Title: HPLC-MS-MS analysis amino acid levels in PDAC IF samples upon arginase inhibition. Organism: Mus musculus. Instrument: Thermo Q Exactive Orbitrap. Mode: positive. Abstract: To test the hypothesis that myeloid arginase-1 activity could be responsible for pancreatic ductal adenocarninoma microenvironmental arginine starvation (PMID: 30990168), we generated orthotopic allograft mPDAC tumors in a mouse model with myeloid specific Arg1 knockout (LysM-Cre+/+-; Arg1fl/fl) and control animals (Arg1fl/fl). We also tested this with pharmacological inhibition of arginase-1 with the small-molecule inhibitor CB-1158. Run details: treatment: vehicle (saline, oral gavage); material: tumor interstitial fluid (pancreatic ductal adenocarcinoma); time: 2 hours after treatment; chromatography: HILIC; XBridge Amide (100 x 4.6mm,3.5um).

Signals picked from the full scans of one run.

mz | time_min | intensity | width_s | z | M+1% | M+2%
138.0427 | 7.02 | 2.0e5 | 7 | - | - | -
222.0967 | 7.02 | 1.1e5 | 17 | - | - | -
204.0864 | 7.02 | 9.0e4 | 17 | - | - | -
319.1355 | 7.02 | 7.9e4 | 6 | - | - | -
219.0793 | 7.02 | 7.0e4 | 7 | - | - | -
285.0825 | 7.02 | 6.9e4 | 6 | - | - | -
177.1016 | 7.02 | 5.9e4 | 9 | - | - | -
297.9904 | 7.02 | 5.3e4 | 6 | - | - | -
212.1490 | 7.02 | 3.3e4 | 19 | - | - | -
186.0756 | 7.02 | 3.1e4 | 12 | - | - | -
74.0964 | 7.05 | 5.8e5 | 28 | - | - | -
276.1800 | 7.05 | 5.2e5 | 7 | 1 | 14 | -
164.0916 | 7.05 | 5.1e5 | 10 | - | - | -
104.9922 | 7.05 | 3.4e5 | 7 | - | - | -
120.9661 | 7.05 | 3.0e5 | 7 | - | - | -
218.1860 | 7.05 | 2.7e5 | 6 | - | - | -
291.0825 | 7.05 | 2.6e5 | 7 | - | - | -
176.1036 | 7.05 | 2.5e5 | 9 | - | - | -
473.1769 | 7.05 | 2.5e5 | 6 | - | - | -
385.3163 | 7.05 | 2.1e5 | 7 | - | - | -
176.1001 | 7.05 | 8.7e4 | 6 | - | - | -
230.9163 | 7.05 | 7.5e4 | 7 | - | - | -
185.1280 | 7.05 | 6.8e4 | 13 | - | - | -
128.0816 | 7.05 | 6.6e4 | 13 | - | - | -
203.1027 | 7.05 | 6.0e4 | 7 | - | - | -
214.9426 | 7.05 | 5.8e4 | 6 | - | - | -
259.0596 | 7.05 | 5.6e4 | 13 | - | - | -
183.0243 | 7.05 | 4.8e4 | 13 | - | - | -
75.0552 | 7.05 | 4.4e4 | 52 | - | - | -
372.2483 | 7.05 | 4.0e4 | 7 | - | - | -
141.1020 | 7.05 | 3.8e4 | 10 | - | - | -
260.1490 | 7.05 | 3.2e4 | 6 | - | - | -
146.0598 | 7.07 | 2.7e5 | 10 | - | - | -
159.0915 | 7.07 | 2.2e5 | 10 | - | - | -
246.2059 | 7.07 | 2.0e5 | 27 | - | - | -
303.0646 | 7.07 | 2.0e5 | 7 | - | - | -
206.0945 | 7.07 | 1.3e5 | 10 | - | - | -
371.3002 | 7.07 | 9.5e4 | 7 | - | - | -
197.9600 | 7.07 | 9.0e4 | 13 | - | - | -
238.9868 | 7.07 | 8.0e4 | 14 | - | - | -
